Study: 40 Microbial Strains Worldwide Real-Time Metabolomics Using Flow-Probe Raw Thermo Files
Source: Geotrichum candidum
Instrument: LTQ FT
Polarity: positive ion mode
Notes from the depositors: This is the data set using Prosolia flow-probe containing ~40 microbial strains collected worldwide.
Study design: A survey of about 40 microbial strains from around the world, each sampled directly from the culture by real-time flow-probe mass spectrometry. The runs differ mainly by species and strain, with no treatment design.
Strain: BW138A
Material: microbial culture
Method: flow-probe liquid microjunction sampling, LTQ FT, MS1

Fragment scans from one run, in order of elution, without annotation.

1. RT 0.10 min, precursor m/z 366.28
{"peaks": [[184.90, 4], [202.94, 100], [203.93, 6], [304.98, 36], [306.07, 4], [347.06, 25], [348.04, 4]]}

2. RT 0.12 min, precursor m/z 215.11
{"peaks": [[82.72, 4], [112.76, 7], [124.81, 5], [154.85, 27], [171.91, 100], [172.89, 6], [178.89, 4], [196.93, 10], [197.90, 7]]}

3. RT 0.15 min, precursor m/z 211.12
{"peaks": [[62.65, 62], [80.78, 3], [82.78, 17], [117.86, 10], [145.84, 71], [146.92, 14], [149.94, 6], [150.89, 3], [151.96, 6], [153.93, 4], [164.89, 8], [165.91, 82], [166.95, 11], [168.00, 17], [169.02, 4], [170.78, 91], [171.72, 4], [181.99, 9], [183.04, 9], [191.89, 14], [192.88, 100], [193.96, 13], [194.87, 7]]}

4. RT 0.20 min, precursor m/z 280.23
{"peaks": [[103.87, 92], [104.84, 3], [194.82, 5], [220.90, 97], [221.90, 4], [236.87, 5], [238.78, 100], [244.74, 20], [261.01, 5], [261.94, 5], [262.91, 4], [264.94, 18]]}

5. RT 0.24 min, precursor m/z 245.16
{"peaks": [[142.85, 5], [155.86, 43], [174.97, 14], [183.97, 4], [184.85, 6], [186.79, 20], [199.89, 5], [201.94, 3], [225.95, 100], [226.95, 29], [227.96, 12]]}

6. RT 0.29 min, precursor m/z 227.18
{"peaks": [[126.92, 5], [128.99, 3], [138.03, 5], [142.87, 13], [152.00, 3], [154.96, 4], [157.05, 5], [158.87, 7], [165.91, 19], [166.89, 13], [168.89, 55], [169.88, 6], [179.93, 9], [181.04, 10], [181.94, 39], [182.88, 9], [183.95, 10], [184.95, 5], [185.94, 4], [186.83, 6], [196.84, 5], [197.91, 7], [198.93, 10], [199.99, 5], [207.94, 14], [208.93, 100], [209.92, 47], [210.99, 16], [211.98, 3], [212.96, 4], [214.83, 4], [226.89, 5]]}

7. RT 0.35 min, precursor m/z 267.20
{"peaks": [[129.05, 6], [133.86, 63], [134.94, 4], [135.88, 18], [164.85, 4], [177.97, 6], [203.06, 9], [206.99, 8], [208.09, 5], [220.04, 9], [221.02, 3], [222.07, 7], [223.05, 9], [224.02, 5], [225.02, 5], [231.03, 5], [237.15, 3], [238.07, 5], [239.07, 6], [240.05, 5], [245.91, 3], [248.03, 37], [248.95, 100], [249.97, 42], [250.90, 51], [251.93, 14], [252.92, 19], [254.08, 6], [254.92, 3], [255.75, 3], [256.84, 3], [257.38, 4], [258.00, 10], [258.85, 7], [266.83, 13]]}

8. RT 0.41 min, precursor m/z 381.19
{"peaks": [[198.91, 10], [260.85, 23], [283.09, 11], [288.96, 17], [299.94, 11], [320.07, 17], [320.85, 75], [321.81, 10], [332.95, 11], [335.11, 13], [336.13, 32], [337.13, 34], [338.03, 16], [339.04, 11], [349.95, 20], [350.61, 16], [351.98, 19], [354.07, 12], [354.82, 15], [357.95, 9], [358.74, 22], [359.57, 16], [360.43, 13], [361.95, 76], [362.93, 100], [364.03, 51], [365.12, 31], [366.57, 9], [367.26, 16], [368.18, 14], [369.04, 14], [371.01, 25], [371.56, 23], [372.25, 31], [373.23, 16], [380.93, 19]]}

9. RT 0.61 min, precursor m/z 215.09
{"peaks": [[82.73, 5], [112.86, 8], [124.93, 6], [154.87, 25], [171.92, 100], [172.92, 7], [178.96, 5], [195.93, 4], [196.81, 38], [197.87, 8], [214.69, 4]]}

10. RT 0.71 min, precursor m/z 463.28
{"peaks": [[180.82, 17], [198.82, 5], [240.86, 100], [241.87, 18], [300.92, 57], [302.02, 7], [342.87, 13], [365.08, 4], [377.36, 12], [378.26, 4], [381.90, 3], [402.18, 5], [403.01, 9], [414.11, 4], [418.05, 3], [418.95, 6], [419.86, 4], [433.10, 3], [435.85, 4], [442.00, 4], [443.80, 13], [444.81, 36], [445.84, 24], [446.86, 3], [452.95, 4], [453.84, 10], [454.94, 4]]}

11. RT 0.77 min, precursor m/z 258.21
{"peaks": [[103.86, 100], [104.96, 4], [139.99, 15], [154.79, 23], [187.14, 4], [196.98, 4], [198.90, 7], [203.12, 3], [211.00, 5], [213.04, 8], [214.08, 4], [215.01, 6], [216.96, 5], [228.99, 4], [230.06, 5], [231.07, 5], [239.01, 26], [239.92, 40], [240.88, 46], [243.17, 4], [248.78, 7], [249.58, 3]]}

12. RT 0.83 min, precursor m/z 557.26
{"peaks": [[334.92, 4], [395.00, 11], [484.13, 3], [485.20, 4], [497.21, 6], [498.24, 23], [499.23, 19], [500.18, 4], [511.04, 4], [512.04, 10], [512.91, 8], [513.97, 6], [519.99, 9], [521.01, 13], [521.88, 4], [526.17, 3], [527.22, 7], [528.25, 8], [537.96, 36], [539.00, 100], [540.17, 37], [547.08, 9], [548.14, 7]]}

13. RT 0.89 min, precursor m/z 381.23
{"peaks": [[260.91, 6], [288.91, 5], [309.18, 4], [320.13, 21], [320.99, 28], [322.06, 8], [323.00, 4], [335.92, 9], [337.18, 13], [338.05, 16], [339.10, 7], [340.80, 3], [344.96, 5], [351.28, 6], [352.08, 6], [353.16, 9], [354.05, 7], [354.87, 7], [357.00, 4], [359.10, 4], [360.83, 4], [362.00, 45], [362.99, 100], [364.13, 44], [371.76, 21], [372.74, 7], [380.87, 6]]}

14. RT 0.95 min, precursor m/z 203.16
{"peaks": [[71.91, 6], [87.90, 4], [115.92, 5], [129.03, 61], [130.00, 39], [132.95, 62], [133.95, 8], [142.92, 8], [144.91, 3], [145.98, 7], [146.96, 9], [151.82, 4], [158.08, 18], [158.97, 6], [159.90, 5], [160.88, 5], [161.88, 8], [162.96, 6], [174.02, 7], [174.98, 13], [176.00, 5], [179.82, 5], [184.07, 9], [184.95, 53], [185.99, 22], [187.03, 100], [203.04, 3]]}

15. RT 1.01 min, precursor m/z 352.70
{"peaks": [[279.32, 8], [292.37, 13], [293.15, 9], [296.99, 4], [306.09, 4], [308.09, 4], [309.09, 10], [310.26, 17], [323.00, 4], [324.97, 6], [334.00, 68], [335.00, 100], [336.07, 14], [343.29, 10], [352.60, 5]]}

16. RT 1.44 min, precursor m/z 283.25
{"peaks": [[85.92, 4], [94.96, 4], [120.92, 4], [135.05, 4], [185.01, 5], [203.07, 4], [254.31, 4], [264.21, 24], [264.95, 100], [265.97, 38], [266.94, 46], [267.95, 8]]}

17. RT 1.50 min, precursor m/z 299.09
{"peaks": [[210.99, 4], [239.02, 5], [254.09, 4], [271.06, 9], [280.07, 15], [281.04, 100], [282.20, 14], [298.78, 7]]}

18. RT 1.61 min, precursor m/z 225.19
{"peaks": [[197.04, 5], [206.90, 13], [207.93, 6], [208.91, 100], [209.89, 8], [210.87, 40]]}

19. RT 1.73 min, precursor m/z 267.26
{"peaks": [[248.09, 4], [248.89, 45], [249.95, 21], [250.89, 100], [251.84, 24], [252.90, 23], [253.87, 6], [266.96, 7]]}

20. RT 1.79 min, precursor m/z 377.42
{"peaks": [[141.92, 9], [155.01, 6], [157.03, 68], [157.90, 5], [159.06, 76], [160.05, 3], [171.08, 100], [172.12, 14], [183.04, 9], [185.06, 15], [197.09, 37], [199.04, 8], [211.19, 8], [223.09, 7], [249.14, 7], [251.16, 33], [252.20, 11], [253.18, 75], [254.20, 10], [279.14, 3], [293.22, 27], [307.50, 4], [332.22, 3], [333.09, 5], [338.95, 3], [358.09, 10], [358.89, 76], [359.95, 32], [360.73, 15], [362.59, 3]]}

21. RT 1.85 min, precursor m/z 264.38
{"peaks": [[78.94, 4], [80.87, 6], [81.91, 21], [82.91, 5], [92.89, 6], [94.95, 6], [95.91, 10], [106.94, 6], [109.00, 4], [120.99, 9], [134.98, 9], [149.06, 6], [236.14, 3], [237.03, 3], [245.29, 6], [246.02, 6], [247.04, 30], [248.88, 100], [250.84, 23]]}

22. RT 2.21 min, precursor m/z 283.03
{"peaks": [[85.90, 5], [94.95, 5], [96.93, 4], [108.99, 4], [120.90, 5], [135.03, 5], [185.01, 5], [203.04, 4], [240.03, 3], [254.19, 5], [255.18, 3], [264.17, 25], [264.96, 100], [265.97, 44], [266.95, 52], [268.02, 8], [282.86, 4]]}

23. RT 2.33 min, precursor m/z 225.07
{"peaks": [[197.06, 4], [207.02, 12], [207.95, 4], [208.91, 100], [210.01, 4], [210.87, 37]]}

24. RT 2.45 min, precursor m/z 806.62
{"peaks": [[622.45, 7], [623.41, 16], [624.50, 8], [745.41, 5], [746.36, 65], [747.35, 100], [748.36, 36], [787.59, 7], [788.67, 9]]}

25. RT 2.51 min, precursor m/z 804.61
{"peaks": [[621.44, 19], [622.48, 7], [745.33, 100], [746.33, 42], [785.51, 8], [786.58, 9]]}

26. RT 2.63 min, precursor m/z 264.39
{"peaks": [[78.91, 4], [80.87, 4], [81.78, 20], [92.92, 5], [94.94, 6], [95.92, 6], [107.00, 4], [109.00, 5], [120.98, 8], [135.00, 10], [148.99, 3], [236.16, 4], [236.99, 4], [245.20, 5], [246.09, 12], [247.08, 18], [248.93, 100], [250.86, 25]]}

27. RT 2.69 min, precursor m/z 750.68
{"peaks": [[463.36, 4], [496.30, 100], [497.38, 25], [506.32, 5], [524.38, 11], [570.41, 52], [571.49, 16], [588.44, 42], [589.59, 11], [625.48, 11], [714.78, 4], [731.65, 36], [732.56, 71], [733.56, 24]]}

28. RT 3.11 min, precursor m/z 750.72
{"peaks": [[463.33, 7], [496.29, 100], [497.36, 21], [506.33, 10], [524.40, 12], [525.32, 4], [570.40, 47], [571.54, 18], [588.54, 39], [589.57, 13], [625.57, 9], [713.91, 5], [714.49, 5], [731.48, 11], [732.44, 67], [733.45, 31]]}

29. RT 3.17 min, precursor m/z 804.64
{"peaks": [[621.39, 19], [622.51, 9], [745.29, 100], [746.25, 42], [785.61, 7], [786.68, 7]]}

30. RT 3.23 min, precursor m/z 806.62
{"peaks": [[622.42, 7], [623.52, 17], [624.50, 6], [745.33, 5], [746.36, 71], [747.36, 100], [748.34, 30], [787.52, 7], [788.58, 5]]}

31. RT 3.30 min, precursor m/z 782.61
{"peaks": [[502.41, 4], [598.46, 7], [599.41, 4], [600.50, 4], [722.37, 100], [723.43, 92], [724.45, 12], [738.50, 4], [746.70, 12], [763.28, 37], [763.83, 30], [764.45, 49], [765.28, 28]]}

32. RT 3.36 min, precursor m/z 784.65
{"peaks": [[414.23, 7], [712.00, 3], [724.33, 97], [725.29, 33], [739.18, 3], [740.09, 3], [747.32, 7], [748.46, 10], [755.59, 6], [765.48, 75], [766.22, 48], [766.91, 100]]}

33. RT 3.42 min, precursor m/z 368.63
{"peaks": [[147.05, 6], [148.95, 6], [241.09, 4], [272.28, 90], [281.14, 8], [298.87, 6], [309.00, 3], [324.87, 6], [327.04, 22], [341.14, 8], [344.64, 10], [350.13, 100], [351.11, 95], [351.95, 7], [368.95, 6]]}

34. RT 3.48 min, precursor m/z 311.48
{"peaks": [[92.86, 4], [94.96, 14], [96.91, 17], [106.98, 14], [108.95, 12], [110.99, 16], [120.99, 20], [123.05, 4], [135.02, 30], [139.04, 5], [149.03, 14], [163.09, 10], [167.09, 7], [177.15, 12], [219.23, 4], [226.96, 4], [237.02, 6], [247.32, 11], [265.32, 17], [266.90, 8], [268.18, 7], [275.05, 5], [283.27, 6], [292.33, 24], [292.97, 100], [294.04, 48], [294.95, 5]]}

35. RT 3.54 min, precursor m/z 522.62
{"peaks": [[184.04, 22], [285.32, 3], [461.26, 10], [462.20, 71], [463.32, 22], [477.59, 5], [503.32, 54], [504.42, 100], [505.47, 21]]}

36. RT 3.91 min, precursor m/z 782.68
{"peaks": [[598.63, 7], [599.49, 15], [600.41, 3], [721.64, 5], [722.36, 90], [723.37, 100], [724.39, 29], [763.51, 36], [764.58, 67], [765.46, 14]]}

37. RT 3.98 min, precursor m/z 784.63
{"peaks": [[504.27, 4], [724.48, 73], [725.56, 39], [739.51, 23], [741.05, 7], [748.60, 20], [764.64, 4], [765.49, 89], [766.13, 47], [766.91, 100], [770.36, 4]]}

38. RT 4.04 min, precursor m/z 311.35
{"peaks": [[93.00, 6], [94.96, 18], [96.94, 11], [106.91, 6], [109.00, 15], [110.96, 14], [120.98, 31], [135.01, 25], [138.95, 4], [142.81, 7], [149.05, 12], [163.08, 6], [177.09, 6], [237.05, 5], [247.24, 14], [265.20, 15], [265.95, 4], [266.96, 12], [275.15, 13], [283.10, 10], [284.14, 3], [292.19, 36], [292.97, 100], [294.06, 36]]}

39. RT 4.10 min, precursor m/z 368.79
{"peaks": [[241.05, 5], [272.25, 68], [273.26, 10], [280.99, 14], [295.23, 9], [313.05, 5], [323.04, 9], [327.09, 17], [344.73, 7], [350.03, 54], [351.03, 100], [351.96, 18]]}

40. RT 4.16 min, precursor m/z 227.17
{"peaks": [[99.94, 5], [124.99, 4], [129.01, 6], [158.94, 12], [166.94, 5], [168.99, 4], [171.02, 18], [182.95, 4], [184.99, 6], [198.08, 5], [199.05, 10], [199.90, 5], [208.05, 7], [208.89, 100], [209.98, 61], [210.86, 80], [211.96, 9], [212.92, 16]]}
